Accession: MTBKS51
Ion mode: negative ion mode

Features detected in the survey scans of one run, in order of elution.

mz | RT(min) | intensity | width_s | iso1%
184.863 | 12.96 | 6.1e0 | 5 | -
159.876 | 12.97 | 1.1e1 | 3 | -
112.982 | 12.97 | 7.3e0 | 3 | -
118.997 | 12.97 | 5.1e0 | 5 | -
353.212 | 12.98 | 6.1e0 | 3 | -
200.851 | 12.99 | 1.2e1 | 6 | -
165.865 | 13.00 | 6.1e0 | 3 | -
132.904 | 13.01 | 3.0e0 | 4 | -
137.007 | 13.02 | 2.3e1 | 4 | -
263.168 | 13.02 | 1.9e1 | 6 | -
127.876 | 13.02 | 1.3e1 | 6 | -
134.892 | 13.03 | 2.9e1 | 4 | -
160.843 | 13.03 | 2.1e1 | 7 | -
144.918 | 13.03 | 8.1e0 | 5 | -
182.860 | 13.03 | 5.1e0 | 3 | -
486.280 | 13.05 | 2.9e1 | 5 | -
405.268 | 13.06 | 2.6e1 | 9 | -
486.286 | 13.06 | 2.3e1 | 5 | -
134.897 | 13.07 | 3.5e1 | 3 | -
170.834 | 13.07 | 3.3e1 | 6 | -
169.871 | 13.07 | 3.0e0 | 5 | -
170.839 | 13.08 | 3.7e1 | 10 | -
161.869 | 13.08 | 1.1e1 | 10 | -
263.165 | 13.09 | 2.4e1 | 7 | -
199.850 | 13.09 | 2.1e1 | 6 | -
125.927 | 13.09 | 1.7e1 | 5 | -
136.887 | 13.09 | 1.6e1 | 4 | -
125.872 | 13.09 | 1.1e1 | 4 | -
197.809 | 13.10 | 1.5e1 | 7 | -
195.814 | 13.10 | 1.3e1 | 8 | -
137.010 | 13.12 | 2.9e1 | 12 | -
114.936 | 13.12 | 1.5e1 | 9 | -
309.180 | 13.12 | 1.8e1 | 5 | -
112.988 | 13.12 | 1.1e1 | 6 | -
200.859 | 13.13 | 1.4e1 | 5 | -
707.481 | 13.13 | 1.2e1 | 4 | -
311.173 | 13.14 | 4.4e1 | 13 | 19
174.863 | 13.14 | 1.0e1 | 5 | -
118.927 | 13.14 | 8.1e0 | 2 | -
172.832 | 13.15 | 2.7e1 | 8 | -
265.154 | 13.15 | 1.2e1 | 4 | -
637.162 | 13.16 | 5.1e0 | 4 | -
129.929 | 13.16 | 4.1e0 | 5 | -
160.843 | 13.17 | 1.4e1 | 6 | -
183.010 | 13.17 | 1.0e1 | 3 | -
273.787 | 13.17 | 4.1e0 | 4 | -
157.869 | 13.18 | 6.1e0 | 4 | -
263.170 | 13.19 | 2.7e1 | 8 | -
155.869 | 13.19 | 9.1e0 | 5 | -
163.871 | 13.20 | 8.1e0 | 5 | -
142.941 | 13.20 | 4.1e0 | 5 | -
199.854 | 13.21 | 2.0e1 | 7 | -
114.938 | 13.21 | 1.3e1 | 14 | -
421.237 | 13.21 | 7.1e0 | 3 | -
209.843 | 13.22 | 3.0e0 | 5 | -
144.922 | 13.24 | 1.3e1 | 4 | -
187.974 | 13.25 | 5.1e0 | 5 | -
405.269 | 13.26 | 2.7e1 | 3 | -
325.193 | 13.26 | 1.4e1 | 7 | -
486.293 | 13.27 | 2.5e1 | 3 | -
125.875 | 13.27 | 1.6e1 | 9 | -
174.828 | 13.28 | 1.5e1 | 4 | -
142.937 | 13.28 | 4.1e0 | 6 | -
162.843 | 13.29 | 1.7e1 | 9 | -
183.015 | 13.31 | 9.0e0 | 5 | -
138.891 | 13.31 | 5.1e0 | 5 | -
102.944 | 13.32 | 1.9e1 | 5 | -
136.896 | 13.32 | 1.7e1 | 5 | -
208.824 | 13.32 | 1.0e1 | 4 | -
429.816 | 13.32 | 7.1e0 | 7 | -
206.970 | 13.32 | 6.1e0 | 3 | -
127.870 | 13.33 | 1.2e1 | 4 | -
176.826 | 13.33 | 5.8e0 | 4 | -
164.837 | 13.34 | 5.1e0 | 3 | -
112.982 | 13.35 | 1.0e1 | 8 | -
182.858 | 13.36 | 7.1e0 | 4 | -
153.871 | 13.37 | 6.1e0 | 3 | -
129.932 | 13.37 | 5.1e0 | 5 | -
216.853 | 13.38 | 1.2e1 | 4 | -
184.861 | 13.38 | 8.1e0 | 2 | -
168.836 | 13.39 | 2.3e1 | 4 | -
178.864 | 13.39 | 1.0e1 | 6 | -
311.176 | 13.39 | 2.8e1 | 15 | -
144.927 | 13.39 | 1.0e1 | 3 | -
405.269 | 13.40 | 2.7e1 | 7 | -
136.895 | 13.40 | 2.5e1 | 4 | -
339.199 | 13.40 | 8.1e0 | 4 | -
134.898 | 13.42 | 2.7e1 | 4 | -
118.930 | 13.42 | 1.4e1 | 4 | -
216.859 | 13.42 | 9.3e0 | 4 | -
162.988 | 13.42 | 7.1e0 | 4 | -
195.807 | 13.43 | 1.0e1 | 8 | -
159.880 | 13.43 | 5.1e0 | 4 | -
200.852 | 13.44 | 1.2e1 | 5 | -
199.851 | 13.45 | 2.1e1 | 6 | -
325.183 | 13.45 | 1.5e1 | 5 | -
162.984 | 13.45 | 1.2e1 | 2 | -
406.275 | 13.45 | 9.1e0 | 3 | -
125.931 | 13.45 | 2.0e1 | 7 | -
321.219 | 13.45 | 5.1e0 | 4 | -
174.825 | 13.46 | 1.5e1 | 4 | -
197.861 | 13.47 | 9.0e0 | 4 | -
137.010 | 13.48 | 2.7e1 | 10 | -
125.927 | 13.48 | 1.9e1 | 4 | -
180.860 | 13.48 | 5.3e0 | 4 | -
175.869 | 13.48 | 5.1e0 | 5 | -
241.795 | 13.48 | 4.1e0 | 3 | -
216.854 | 13.49 | 1.7e1 | 3 | -
160.844 | 13.49 | 1.2e1 | 19 | -
405.278 | 13.50 | 2.4e1 | 6 | -
197.808 | 13.50 | 1.5e1 | 8 | -
159.868 | 13.50 | 7.9e0 | 4 | -
200.859 | 13.50 | 1.6e1 | 8 | -
118.932 | 13.51 | 1.2e1 | 5 | -
125.873 | 13.52 | 1.1e1 | 8 | -
128.924 | 13.52 | 6.6e0 | 6 | -
170.833 | 13.53 | 3.9e1 | 9 | -
125.933 | 13.53 | 2.0e1 | 3 | -
199.856 | 13.55 | 2.5e1 | 4 | -
486.288 | 13.55 | 1.7e1 | 5 | -
714.200 | 13.55 | 7.1e0 | 4 | -
708.476 | 13.55 | 6.1e0 | 4 | -
144.926 | 13.56 | 1.0e1 | 5 | -
137.007 | 13.56 | 2.3e1 | 3 | -
172.833 | 13.57 | 3.0e1 | 9 | -
168.840 | 13.57 | 2.3e1 | 5 | -
707.455 | 13.57 | 9.1e0 | 3 | -
201.849 | 13.57 | 6.0e0 | 4 | -
344.854 | 13.58 | 7.1e0 | 5 | -
125.928 | 13.59 | 2.0e1 | 4 | -
713.186 | 13.59 | 1.0e1 | 2 | -
102.929 | 13.59 | 7.1e0 | 3 | -
134.894 | 13.60 | 4.2e1 | 11 | -
174.869 | 13.60 | 1.5e1 | 6 | -
637.263 | 13.60 | 1.1e1 | 5 | -
178.854 | 13.60 | 8.5e0 | 3 | -
406.257 | 13.60 | 6.1e0 | 5 | -
122.897 | 13.60 | 4.0e0 | 6 | -
208.829 | 13.61 | 9.1e0 | 5 | -
176.869 | 13.61 | 6.5e0 | 5 | -
311.168 | 13.61 | 1.5e1 | 3 | -
168.837 | 13.62 | 2.8e1 | 4 | -
174.829 | 13.62 | 1.5e1 | 3 | -
477.212 | 13.62 | 4.1e0 | 6 | -
137.010 | 13.63 | 2.7e1 | 3 | -
325.187 | 13.64 | 2.1e1 | 10 | -
112.989 | 13.64 | 1.1e1 | 3 | -
135.895 | 13.64 | 8.1e0 | 5 | -
173.872 | 13.64 | 6.1e0 | 4 | -
159.874 | 13.66 | 9.7e0 | 2 | -
144.923 | 13.67 | 1.6e1 | 3 | -
195.808 | 13.67 | 1.3e1 | 3 | -
125.869 | 13.67 | 7.1e0 | 4 | -
118.907 | 13.67 | 8.1e0 | 9 | -
316.878 | 13.67 | 6.1e0 | 5 | -
168.841 | 13.68 | 2.6e1 | 5 | -
174.832 | 13.68 | 1.8e1 | 9 | -
117.928 | 13.69 | 3.5e1 | 37 | -
125.930 | 13.70 | 1.7e1 | 5 | -
162.982 | 13.70 | 6.1e0 | 5 | -
113.926 | 13.71 | 1.0e1 | 5 | -
206.975 | 13.71 | 7.1e0 | 2 | -
184.853 | 13.71 | 4.5e0 | 3 | -
485.275 | 13.72 | 3.8e1 | 4 | -
161.876 | 13.72 | 6.1e0 | 4 | -
162.845 | 13.72 | 1.4e1 | 3 | -
180.861 | 13.72 | 1.0e1 | 5 | -
200.855 | 13.73 | 1.5e1 | 4 | -
713.163 | 13.73 | 8.1e0 | 4 | -
119.909 | 13.73 | 5.1e0 | 3 | -
210.827 | 13.74 | 7.1e0 | 4 | -
128.933 | 13.74 | 6.1e0 | 3 | -
353.204 | 13.75 | 1.4e1 | 4 | -
117.930 | 13.76 | 2.9e1 | 5 | -
637.151 | 13.77 | 7.1e0 | 4 | -
485.283 | 13.78 | 3.9e1 | 7 | -
421.232 | 13.78 | 1.1e1 | 6 | -
183.858 | 13.78 | 6.1e0 | 7 | -
326.180 | 13.78 | 5.1e0 | 4 | -
187.846 | 13.78 | 4.1e0 | 5 | -
164.838 | 13.78 | 4.1e0 | 7 | -
113.929 | 13.79 | 1.0e1 | 6 | -
207.838 | 13.79 | 3.0e0 | 3 | -
714.168 | 13.83 | 7.1e0 | 4 | -
170.835 | 13.85 | 3.5e1 | 20 | -
125.875 | 13.85 | 8.3e0 | 4 | -
339.209 | 13.86 | 8.1e0 | 9 | -
153.865 | 13.88 | 8.1e0 | 2 | -
761.514 | 13.88 | 5.1e0 | 4 | -
183.863 | 13.89 | 7.1e0 | 3 | -
180.862 | 13.89 | 6.3e0 | 3 | -
405.278 | 13.89 | 2.7e1 | 6 | -
137.010 | 13.89 | 2.3e1 | 12 | -
208.828 | 13.89 | 9.1e0 | 5 | -
184.862 | 13.89 | 7.3e0 | 4 | -
210.830 | 13.89 | 6.1e0 | 4 | -
128.929 | 13.90 | 6.1e0 | 6 | -
216.861 | 13.91 | 1.5e1 | 5 | -
162.849 | 13.92 | 9.0e0 | 7 | -
906.350 | 13.93 | 3.0e0 | 3 | -
195.813 | 13.94 | 1.2e1 | 10 | -
172.831 | 13.96 | 2.6e1 | 8 | -
421.218 | 13.96 | 1.0e1 | 5 | -
182.859 | 13.96 | 5.4e0 | 6 | -
168.835 | 13.97 | 2.4e1 | 4 | -
781.547 | 13.99 | 3.0e0 | 3 | -
101.932 | 14.00 | 1.5e1 | 8 | -
306.753 | 14.00 | 5.1e0 | 4 | -
200.854 | 14.01 | 2.1e1 | 11 | -
1169.124 | 14.01 | 5.1e0 | 4 | -
114.937 | 14.03 | 2.0e1 | 9 | -
144.925 | 14.03 | 1.8e1 | 12 | -
112.986 | 14.03 | 1.3e1 | 3 | -
684.485 | 14.03 | 5.1e0 | 5 | -
325.188 | 14.04 | 3.0e1 | 7 | -
707.473 | 14.04 | 1.5e1 | 3 | -
216.858 | 14.04 | 1.5e1 | 6 | -
101.929 | 14.05 | 1.4e1 | 10 | -
123.906 | 14.05 | 8.1e0 | 4 | -
170.837 | 14.05 | 3.3e1 | 3 | -
118.923 | 14.05 | 1.8e1 | 3 | -
169.872 | 14.05 | 6.1e0 | 4 | -
119.918 | 14.05 | 6.1e0 | 3 | -
199.854 | 14.06 | 2.9e1 | 13 | -
125.924 | 14.06 | 1.9e1 | 9 | -
135.895 | 14.06 | 7.1e0 | 4 | -
113.921 | 14.06 | 4.1e0 | 3 | -
117.928 | 14.07 | 4.0e1 | 43 | -
137.012 | 14.09 | 2.0e1 | 7 | -
709.517 | 14.10 | 4.1e0 | 4 | -
174.829 | 14.11 | 1.4e1 | 4 | -
494.121 | 14.11 | 6.5e0 | 5 | -
118.992 | 14.11 | 5.8e0 | 4 | -
178.981 | 14.11 | 3.0e0 | 6 | -
174.863 | 14.11 | 1.8e1 | 8 | -
713.183 | 14.11 | 1.4e1 | 5 | -
421.227 | 14.12 | 8.1e0 | 5 | -
189.856 | 14.12 | 6.1e0 | 5 | -
114.939 | 14.14 | 1.7e1 | 10 | -
234.821 | 14.14 | 1.4e1 | 4 | -
485.290 | 14.15 | 3.2e1 | 15 | -
162.838 | 14.15 | 1.1e1 | 5 | -
839.430 | 14.15 | 5.1e0 | 5 | -
176.824 | 14.15 | 4.9e0 | 5 | -
112.985 | 14.16 | 1.4e1 | 4 | -
353.219 | 14.16 | 8.8e0 | 4 | -
136.891 | 14.16 | 2.0e1 | 4 | -
197.806 | 14.16 | 9.1e0 | 5 | -
137.007 | 14.17 | 1.6e1 | 5 | -
200.855 | 14.17 | 1.6e1 | 4 | -
195.852 | 14.17 | 8.6e0 | 5 | -
405.271 | 14.18 | 3.1e1 | 4 | -
102.946 | 14.18 | 1.4e1 | 3 | -
326.181 | 14.19 | 1.0e1 | 4 | -
172.836 | 14.20 | 2.7e1 | 5 | -
112.982 | 14.20 | 1.2e1 | 3 | -
127.872 | 14.20 | 5.4e0 | 5 | -
102.936 | 14.21 | 1.9e1 | 6 | -
162.844 | 14.21 | 8.1e0 | 4 | -
137.010 | 14.21 | 2.1e1 | 4 | -
176.867 | 14.21 | 9.4e0 | 3 | -
118.900 | 14.21 | 8.8e0 | 5 | -
174.830 | 14.22 | 1.1e1 | 4 | -
867.499 | 14.22 | 3.0e0 | 4 | -
168.839 | 14.23 | 2.0e1 | 16 | -
300.854 | 14.23 | 4.1e0 | 4 | -
208.824 | 14.24 | 1.4e1 | 8 | -
159.866 | 14.24 | 7.1e0 | 8 | -
125.871 | 14.24 | 4.1e0 | 3 | -
326.195 | 14.25 | 1.3e1 | 4 | -
272.803 | 14.25 | 1.0e1 | 8 | -
170.834 | 14.26 | 3.2e1 | 17 | -
293.181 | 14.26 | 2.1e1 | 12 | -
308.752 | 14.26 | 8.1e0 | 3 | -
195.826 | 14.26 | 5.3e0 | 4 | -
113.924 | 14.27 | 9.2e0 | 7 | -
325.187 | 14.27 | 4.1e1 | 10 | -
831.488 | 14.27 | 4.1e0 | 5 | -
709.488 | 14.28 | 1.0e1 | 6 | -
127.869 | 14.28 | 6.1e0 | 6 | -
276.791 | 14.28 | 5.1e0 | 5 | -
200.862 | 14.29 | 2.4e1 | 6 | -
311.172 | 14.29 | 9.1e0 | 6 | -
708.459 | 14.30 | 8.2e0 | 7 | -
707.464 | 14.31 | 1.9e1 | 3 | -
184.869 | 14.31 | 8.1e0 | 4 | -
199.856 | 14.33 | 3.0e1 | 10 | -
283.786 | 14.33 | 8.8e0 | 3 | -
114.939 | 14.34 | 2.1e1 | 3 | -
200.852 | 14.35 | 1.3e1 | 4 | -
162.844 | 14.35 | 1.2e1 | 8 | -
637.156 | 14.35 | 1.1e1 | 8 | -
925.254 | 14.36 | 7.3e0 | 4 | -
293.186 | 14.37 | 1.6e1 | 5 | -
465.310 | 14.37 | 1.5e1 | 6 | -
118.929 | 14.37 | 1.3e1 | 5 | -
199.806 | 14.38 | 4.1e0 | 4 | -
125.928 | 14.38 | 2.8e1 | 12 | -
326.189 | 14.38 | 1.1e1 | 4 | -
137.009 | 14.39 | 1.9e1 | 11 | -
195.859 | 14.39 | 6.1e0 | 5 | -
170.833 | 14.41 | 2.8e1 | 7 | -
189.863 | 14.41 | 1.2e1 | 7 | -
144.919 | 14.42 | 2.2e1 | 5 | -
174.866 | 14.42 | 1.9e1 | 6 | -
201.851 | 14.42 | 8.1e0 | 9 | -
210.825 | 14.43 | 1.1e1 | 4 | -
136.891 | 14.43 | 2.3e1 | 5 | -
195.810 | 14.43 | 7.6e0 | 4 | -
653.272 | 14.44 | 1.7e1 | 5 | -
144.925 | 14.46 | 2.9e1 | 5 | -
713.190 | 14.46 | 1.3e1 | 6 | -
197.852 | 14.46 | 8.0e0 | 5 | -
218.836 | 14.46 | 7.1e0 | 4 | -
184.865 | 14.47 | 1.2e1 | 5 | -
113.929 | 14.48 | 2.0e1 | 12 | -
168.842 | 14.48 | 1.8e1 | 5 | -
114.932 | 14.48 | 1.1e1 | 6 | -
405.273 | 14.49 | 3.2e1 | 10 | -
125.926 | 14.49 | 3.1e1 | 7 | -
199.853 | 14.50 | 3.6e1 | 7 | -
200.857 | 14.50 | 2.4e1 | 8 | -
170.838 | 14.51 | 3.2e1 | 10 | -
326.187 | 14.52 | 1.6e1 | 4 | -
135.898 | 14.52 | 1.1e1 | 4 | -
172.829 | 14.54 | 2.0e1 | 8 | -
485.283 | 14.55 | 2.6e1 | 8 | -
706.449 | 14.56 | 1.0e1 | 3 | -
168.838 | 14.57 | 1.4e1 | 3 | -
216.854 | 14.58 | 1.4e1 | 6 | -
311.177 | 14.59 | 8.6e0 | 3 | -
183.860 | 14.59 | 7.9e0 | 4 | -
117.928 | 14.60 | 4.1e1 | 7 | -
144.926 | 14.60 | 2.7e1 | 3 | -
174.831 | 14.60 | 1.5e1 | 6 | -
272.798 | 14.60 | 1.3e1 | 4 | -
655.421 | 14.61 | 3.7e1 | 5 | -
170.834 | 14.61 | 2.4e1 | 9 | -
114.935 | 14.61 | 2.3e1 | 23 | -
159.868 | 14.61 | 7.1e0 | 5 | -
172.835 | 14.62 | 2.8e1 | 3 | -
161.862 | 14.62 | 5.1e0 | 6 | -
1140.187 | 14.62 | 5.1e0 | 3 | -
714.187 | 14.64 | 8.1e0 | 3 | -
308.745 | 14.64 | 7.3e0 | 3 | -
118.926 | 14.65 | 1.8e1 | 9 | -
123.905 | 14.65 | 1.3e1 | 6 | -
153.876 | 14.65 | 7.6e0 | 5 | -
405.267 | 14.65 | 4.4e1 | 7 | -
421.235 | 14.66 | 2.1e1 | 8 | -
174.867 | 14.66 | 2.0e1 | 4 | -
102.932 | 14.66 | 1.2e1 | 5 | -
189.857 | 14.67 | 8.1e0 | 5 | -
112.984 | 14.68 | 1.1e1 | 7 | -
144.926 | 14.69 | 2.5e1 | 6 | -
706.429 | 14.69 | 6.1e0 | 6 | -
486.289 | 14.70 | 1.2e1 | 4 | -
713.189 | 14.71 | 1.5e1 | 5 | -
170.839 | 14.71 | 2.1e1 | 9 | -
234.825 | 14.71 | 1.7e1 | 7 | -
118.932 | 14.71 | 1.5e1 | 5 | -
681.298 | 14.71 | 1.4e1 | 2 | -
113.923 | 14.71 | 1.1e1 | 5 | -
184.867 | 14.71 | 1.0e1 | 6 | -
485.289 | 14.72 | 2.8e1 | 9 | -
174.829 | 14.72 | 1.0e1 | 10 | -
421.226 | 14.74 | 2.0e1 | 5 | -
176.860 | 14.74 | 1.4e1 | 3 | -
162.844 | 14.74 | 1.4e1 | 5 | -
299.776 | 14.74 | 1.2e1 | 5 | -
199.853 | 14.75 | 3.7e1 | 9 | -
293.181 | 14.75 | 2.9e1 | 10 | -
137.010 | 14.76 | 2.1e1 | 4 | -
200.860 | 14.76 | 3.0e1 | 14 | -
272.801 | 14.76 | 1.1e1 | 5 | -
172.835 | 14.77 | 1.9e1 | 10 | -
118.927 | 14.77 | 1.4e1 | 5 | -
263.173 | 14.79 | 9.1e0 | 4 | -
144.921 | 14.80 | 3.2e1 | 3 | -
135.900 | 14.80 | 1.2e1 | 5 | -
234.824 | 14.81 | 1.7e1 | 4 | -
118.904 | 14.82 | 1.5e1 | 8 | -
123.903 | 14.82 | 1.1e1 | 7 | -
341.721 | 14.82 | 7.1e0 | 5 | -
805.618 | 14.82 | 5.1e0 | 5 | -
708.483 | 14.82 | 9.1e0 | 4 | -
113.928 | 14.83 | 2.2e1 | 5 | -
451.337 | 14.84 | 1.0e1 | 5 | -
144.926 | 14.85 | 3.5e1 | 3 | -
741.476 | 14.85 | 9.1e0 | 5 | -
174.865 | 14.86 | 2.0e1 | 5 | -
137.012 | 14.86 | 1.2e1 | 4 | -
210.825 | 14.87 | 1.2e1 | 10 | -
155.871 | 14.87 | 7.1e0 | 3 | -
201.855 | 14.87 | 1.5e1 | 5 | -
113.932 | 14.88 | 2.3e1 | 5 | -
300.883 | 14.88 | 9.4e0 | 2 | -
159.875 | 14.88 | 6.1e0 | 6 | -
170.838 | 14.89 | 2.7e1 | 10 | -
169.879 | 14.89 | 1.0e1 | 4 | -
